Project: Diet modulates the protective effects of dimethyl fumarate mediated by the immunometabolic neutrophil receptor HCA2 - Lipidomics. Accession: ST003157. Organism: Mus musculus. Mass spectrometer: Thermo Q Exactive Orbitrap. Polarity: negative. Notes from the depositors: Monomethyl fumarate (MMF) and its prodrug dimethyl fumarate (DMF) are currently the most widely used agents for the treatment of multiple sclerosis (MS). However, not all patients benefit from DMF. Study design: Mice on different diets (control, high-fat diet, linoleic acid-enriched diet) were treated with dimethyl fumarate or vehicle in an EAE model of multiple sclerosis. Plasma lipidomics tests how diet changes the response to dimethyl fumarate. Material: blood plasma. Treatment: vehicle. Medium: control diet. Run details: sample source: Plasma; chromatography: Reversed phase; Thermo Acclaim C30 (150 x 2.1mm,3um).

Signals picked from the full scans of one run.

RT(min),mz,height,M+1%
7.70,900.5758,6.5e5,51
7.70,1122.5096,6.1e5,51
7.70,1792.0957,5.6e5,-
7.70,1810.0651,5.1e5,102
7.70,361.1631,4.2e5,-
7.70,840.5308,3.5e5,69
7.70,814.5635,3.1e5,-
7.70,1190.4972,3.1e5,-
7.70,1878.0522,3.0e5,118
7.70,867.5495,2.2e5,-
7.70,1946.0384,2.1e5,124
7.70,2431.6257,1.8e5,-
7.70,2635.5713,1.6e5,-
7.70,2082.0134,6.7e4,-
7.74,796.5133,5.8e5,45
7.74,864.5731,5.7e5,56
7.74,807.5020,3.0e5,56
7.74,1767.0851,2.7e5,-
7.74,1648.0795,2.5e5,115
7.74,2616.5909,2.2e5,-
7.74,894.5871,1.8e5,-
7.74,1834.0644,1.7e5,-
7.74,2565.5904,1.5e5,104
7.74,977.5095,1.0e5,-
7.81,1732.0667,7.4e5,-
7.81,1630.1057,5.0e5,103
7.81,1750.0375,5.0e5,-
7.81,1580.0887,4.6e5,60
7.81,832.5149,3.2e5,-
7.81,1698.0970,2.7e5,126
7.81,1842.0329,2.4e5,-
7.81,1605.0929,2.1e5,-
7.81,2471.5960,1.7e5,-
7.81,1007.5131,1.7e5,-
7.81,2691.5535,1.4e5,126
7.81,1592.0863,1.4e5,-
7.81,2553.5725,1.2e5,-
7.81,2717.5588,9.9e4,-
7.81,2540.5847,9.6e4,-
7.85,1808.0188,5.4e5,34
7.85,1800.0567,4.2e5,-
7.85,771.5197,3.4e5,61
7.85,2496.5783,3.4e5,-
7.85,939.5213,2.7e5,-
7.85,1867.0380,2.4e5,136
7.85,2545.5792,2.2e5,145
7.85,2612.5618,2.1e5,-
7.85,2487.6008,2.1e5,192
7.85,2655.5506,2.0e5,-
7.85,2517.5711,1.9e5,160
7.85,2623.5621,1.8e5,82
7.85,2498.5861,1.8e5,173
7.85,2605.5711,1.7e5,63
7.85,2576.5746,1.5e5,-
7.85,2608.5774,1.5e5,-
7.85,2531.5966,1.4e5,-
7.90,2421.6308,6.9e5,-
7.90,2521.5847,5.0e5,65
7.90,1843.0373,4.6e5,93
7.90,2556.5942,3.3e5,-
7.90,1764.0380,3.1e5,132
7.90,2588.5532,2.4e5,108
7.90,2559.5855,2.2e5,-
7.90,2614.5623,1.9e5,98
7.90,790.5052,1.9e5,-
7.90,2396.6217,1.9e5,-
7.90,1911.0238,1.9e5,-
7.90,2513.6117,1.7e5,198
7.90,2657.5640,1.6e5,97
7.90,2724.5414,1.5e5,-
7.90,2580.5919,1.3e5,115
7.90,1836.0758,1.2e5,-
7.90,2675.5682,1.1e5,-
7.90,2683.5646,1.1e5,98
7.90,2568.5893,1.1e5,-
7.96,1582.1034,6.9e5,99
7.96,847.5982,5.7e5,57
7.96,712.4931,5.1e5,52
7.96,816.5316,4.9e5,51
7.96,1768.0838,4.3e5,84
7.96,1650.0942,4.2e5,103
7.96,1812.0788,4.1e5,94
7.96,2584.6127,3.7e5,-
7.96,870.5863,3.2e5,54
7.96,843.5501,2.7e5,-
7.96,2651.5927,2.4e5,-
7.96,1881.0695,2.2e5,-
7.96,2593.6063,1.7e5,-
7.96,2600.5673,1.7e5,96
7.96,2641.5811,1.4e5,-
7.96,2694.5636,1.1e5,-
8.02,1801.0693,4.7e5,119
8.02,1719.0743,4.4e5,58
8.02,752.5226,3.7e5,44
8.02,1869.0518,3.5e5,93
8.02,804.5191,2.7e5,-
8.02,908.5644,2.6e5,-
8.02,1791.0522,2.3e5,83
8.02,2532.6001,1.7e5,-
8.02,1125.5579,1.7e5,-
8.02,1786.0647,1.5e5,101
8.02,1937.0408,1.5e5,121
8.02,2464.6105,1.4e5,-
8.08,1683.0655,6.4e5,85
8.08,1037.4817,5.6e5,51
8.08,716.5694,5.6e5,-
8.08,1098.5107,5.4e5,58
8.08,762.5739,4.9e5,-
8.08,1751.0529,4.0e5,105
8.08,1087.4970,3.9e5,59
8.08,1819.0402,3.0e5,86
8.08,782.4987,2.6e5,-
8.08,1887.0269,2.3e5,76
8.08,1589.0630,2.2e5,105
8.08,1155.4848,2.0e5,69
8.08,880.5327,1.9e5,-
8.08,1725.0435,1.3e5,-
8.08,830.4968,1.2e5,-
8.08,1854.0561,1.0e5,137
8.12,1105.4688,3.4e5,-
8.12,1166.4981,2.9e5,47
8.12,737.4972,2.1e5,-
8.12,1234.4856,1.5e5,-
8.12,1694.0586,1.2e5,106
8.12,1174.4612,1.0e5,-
8.18,995.5114,6.7e5,56
8.18,808.5147,3.0e5,-
8.18,1602.0743,2.2e5,-
8.18,906.5493,2.1e5,-
8.18,778.5407,1.7e5,-
8.18,1670.0564,1.6e5,99
8.18,926.5917,1.4e5,-
8.18,1012.5532,1.3e5,-
8.18,1846.0550,1.2e5,-
8.23,1004.5087,4.9e5,-
8.23,909.5524,4.3e5,51
8.23,937.5244,3.7e5,35
8.23,1073.4994,1.7e5,-
8.23,805.5234,1.4e5,-
8.28,860.5794,3.0e5,66
8.28,1544.0940,1.7e5,97
8.28,915.5226,1.6e5,-
8.33,1594.1031,7.3e5,93
8.33,1674.1036,4.6e5,95
8.33,1743.0882,2.9e5,-
8.33,1627.0768,2.6e5,-
8.37,1620.1203,5.8e5,-
8.37,2597.6395,4.7e5,-
8.37,712.4937,3.9e5,-
8.37,1646.0940,3.2e5,95
8.37,2520.6508,1.5e5,-
8.37,2563.6419,1.3e5,-
8.41,761.5835,7.2e5,55
8.41,1635.1287,7.1e5,63
8.41,791.4840,6.8e5,55
8.41,770.5120,6.1e5,-
8.41,1670.1357,4.9e5,108
8.41,932.5649,3.9e5,-
8.41,602.4824,3.6e5,-
8.41,2323.6744,3.2e5,-
8.41,2440.6728,2.9e5,85
8.41,2865.9436,2.9e5,-
8.41,2479.6576,2.2e5,-
8.45,714.5537,6.3e5,51
8.45,688.4932,5.2e5,-
8.45,760.5588,4.0e5,-
8.45,1519.1248,2.5e5,-
8.45,780.5192,2.4e5,-
8.45,1149.5551,1.6e5,-
8.50,1689.0998,6.8e5,66
8.50,745.5041,6.4e5,-
8.50,2384.6911,6.1e5,136
8.50,867.5487,4.0e5,71
8.50,921.5600,3.9e5,-
8.50,1666.1010,3.8e5,-
8.50,2494.6494,3.8e5,123
8.50,820.5729,3.5e5,-
8.50,2452.6648,3.3e5,130
8.50,2564.6457,1.6e5,-
8.56,890.5934,5.9e5,47
8.56,2556.6776,5.7e5,101
8.56,690.5079,4.2e5,37
8.56,1648.1344,4.1e5,-
8.56,1716.1211,2.9e5,-
8.56,920.6052,1.7e5,-
8.61,1818.1035,4.4e5,-
8.61,1777.1431,3.9e5,-
8.61,1486.2097,3.2e5,-
8.61,1820.1132,3.2e5,-
8.61,866.5474,3.0e5,-
8.61,771.5191,2.1e5,-
8.61,383.3532,1.3e5,-
8.72,1700.1041,3.3e5,-
8.77,1564.1996,6.7e5,-
8.77,2414.6762,6.6e5,-
8.77,713.5608,6.1e5,-
8.77,2339.6608,5.3e5,137
8.77,1604.0863,2.3e5,-
8.77,1529.1280,2.3e5,-
8.77,1655.1016,2.0e5,-
